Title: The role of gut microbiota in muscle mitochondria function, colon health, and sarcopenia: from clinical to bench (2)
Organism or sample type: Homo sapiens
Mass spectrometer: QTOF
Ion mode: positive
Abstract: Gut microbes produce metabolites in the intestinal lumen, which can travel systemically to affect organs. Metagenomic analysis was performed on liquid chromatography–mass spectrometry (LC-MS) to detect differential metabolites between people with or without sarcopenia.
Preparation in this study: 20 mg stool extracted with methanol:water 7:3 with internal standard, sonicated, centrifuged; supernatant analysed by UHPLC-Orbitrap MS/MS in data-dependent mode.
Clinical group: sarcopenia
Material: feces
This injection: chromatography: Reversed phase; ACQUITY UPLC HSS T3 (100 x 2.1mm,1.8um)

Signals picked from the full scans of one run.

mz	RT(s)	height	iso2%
227.126	484	4.4e3	-
437.193	485	2.1e3	-
415.211	486	4.8e3	-
300.290	486	3.0e3	-
440.277	489	1.5e4	2
462.259	489	3.3e3	-
341.353	489	1.8e3	-
531.229	491	3.4e3	-
553.210	491	2.6e3	-
330.337	492	2.0e4	2
360.103	493	3.4e3	-
448.155	493	3.3e3	-
502.163	493	1.9e3	-
185.115	494	2.2e3	-
374.363	494	7.8e3	-
865.531	496	2.4e3	-
892.550	496	2.2e3	-
500.259	496	1.7e3	-
807.576	497	3.3e5	9
431.256	497	1.3e4	7
415.282	497	9.4e3	3
785.594	498	3.6e5	10
357.280	498	4.9e4	2
823.546	498	1.1e4	11
767.581	498	5.4e3	10
410.326	498	2.0e3	-
805.558	500	1.9e4	-
783.575	500	3.8e3	-
413.267	501	2.8e4	-
429.240	501	7.5e3	-
852.624	501	5.6e3	20
408.311	501	1.4e4	-
460.333	501	3.8e3	-
803.541	501	2.8e3	-
373.274	501	2.0e3	-
476.307	501	1.7e3	-
420.341	502	9.6e3	7
438.352	502	5.0e3	9
419.334	502	3.5e3	-
875.694	502	3.4e3	34
468.368	505	4.6e3	-
98.975	506	6.4e3	-
515.234	509	3.1e4	3
468.368	510	6.0e3	-
918.701	510	1.7e3	-
515.234	514	8.9e3	4
537.215	514	7.1e3	6
223.170	518	2.2e4	-
444.368	520	3.3e3	-
454.293	521	1.9e4	2
476.275	521	4.0e3	-
391.190	523	3.8e3	-
499.240	524	6.8e4	2
521.220	524	3.4e3	-
400.343	524	2.9e4	2
297.242	527	1.8e3	-
455.352	535	2.2e3	-
437.341	535	2.3e3	-
426.358	539	1.2e4	3
261.112	545	1.7e3	-
227.126	552	4.4e3	-
185.115	554	2.6e3	-
87.044	554	2.2e3	-
443.352	554	1.9e3	-
501.355	556	3.6e3	-
399.286	557	1.9e3	-
344.256	557	2.8e3	-
322.274	558	1.3e4	-
185.115	561	2.7e3	-
510.355	561	2.4e3	-
497.323	564	2.6e3	-
227.126	569	4.7e3	-
338.316	575	4.2e3	-
631.366	583	1.4e4	4
456.275	584	2.8e3	-
471.346	584	1.7e3	-
399.288	585	7.2e4	2
359.295	585	2.9e4	2
775.583	585	5.2e3	11
341.284	585	2.2e3	-
415.261	585	4.0e3	9
857.497	585	3.1e3	18
428.373	588	3.0e3	-
588.293	589	3.3e3	-
364.332	589	2.2e3	-
283.263	591	4.1e3	-
346.272	596	2.3e4	-
324.291	596	2.9e5	1
611.283	596	2.9e3	-
613.297	596	1.7e3	-
589.300	597	3.2e3	-
590.310	598	2.9e4	15
227.126	599	3.7e3	-
185.115	601	2.2e3	-
631.366	604	3.2e3	-
790.551	604	3.8e3	-
321.240	605	4.0e3	-
590.310	606	5.0e4	5
746.525	606	7.0e3	6
589.301	606	2.4e3	-
556.441	606	1.9e3	-
281.247	606	1.7e3	-
343.222	606	1.7e3	-
299.258	606	1.7e3	-
702.499	607	9.9e3	6
707.453	607	2.0e3	-
658.473	608	1.4e4	4
663.428	608	2.9e3	-
512.415	608	2.0e3	-
614.447	609	7.5e3	5
468.389	609	2.5e3	-
619.401	609	1.9e3	-
570.420	610	1.7e3	-
424.363	611	2.2e3	15
429.320	611	2.3e3	-
441.372	612	1.9e3	-
631.366	612	6.9e3	-
626.410	612	3.2e3	-
501.355	612	2.1e3	-
419.279	614	2.0e3	-
590.310	615	4.9e4	5
588.293	618	2.1e3	-
300.290	623	4.6e4	1
441.261	623	3.6e3	-
588.293	624	2.9e3	-
658.509	634	1.9e3	-
607.291	637	2.1e3	-
614.483	638	2.9e3	-
348.287	639	1.7e3	-
326.306	639	1.4e5	1
570.457	640	4.5e3	-
526.431	642	5.7e3	-
394.353	643	2.7e3	-
482.405	644	6.0e3	-
487.360	644	2.0e3	-
538.386	645	7.9e3	-
438.379	645	4.6e3	-
443.335	646	3.2e3	-
399.308	646	1.7e3	-
600.417	653	7.4e3	11
531.273	656	1.9e3	-
654.330	659	1.8e3	-
600.416	662	2.4e3	-
282.279	663	7.5e3	-
774.556	666	1.7e3	-
730.530	668	2.3e3	-
686.503	669	2.1e3	-
584.472	669	1.7e3	-
540.446	669	2.3e3	-
496.420	671	2.1e3	-
452.394	673	2.0e3	-
447.347	681	9.8e3	4
469.329	681	4.1e3	-
328.321	688	6.0e3	-
227.126	688	1.8e3	-
593.274	688	2.8e3	-
427.358	692	3.5e4	2
445.368	692	7.5e3	-
485.360	693	1.5e4	5
338.342	694	2.7e3	-
445.368	700	5.8e3	-
485.360	701	2.4e3	-
185.115	724	2.5e3	-
227.126	724	3.9e3	-
107.967	724	1.8e3	-
268.999	726	2.5e4	-
104.108	726	8.0e3	-
186.995	726	7.0e3	-
433.004	726	5.7e3	-
351.001	726	5.3e3	-
104.993	726	1.4e4	-
284.972	726	5.6e3	-
366.975	726	2.3e3	-
344.984	727	3.9e3	-
262.981	728	4.9e3	-
180.978	728	5.4e3	-
124.024	728	3.3e3	-
322.990	728	3.0e3	-
420.970	728	2.7e3	-
240.987	729	4.6e3	13
398.976	729	2.2e3	-
338.968	729	1.1e4	-
256.965	730	7.3e4	1
98.976	730	4.5e4	-
414.954	730	2.1e4	3
140.002	730	1.2e4	-
572.942	730	6.8e3	6
496.956	730	3.9e3	-
157.018	730	3.3e3	-
297.991	730	2.5e3	-
730.930	730	1.7e3	-
260.957	730	1.6e3	-
274.937	731	3.2e3	-
157.974	732	4.0e3	-
185.115	744	3.2e3	-
256.964	749	2.0e3	-
177.948	770	1.8e3	-
105.954	779	2.5e3	-
103.956	780	5.5e3	-
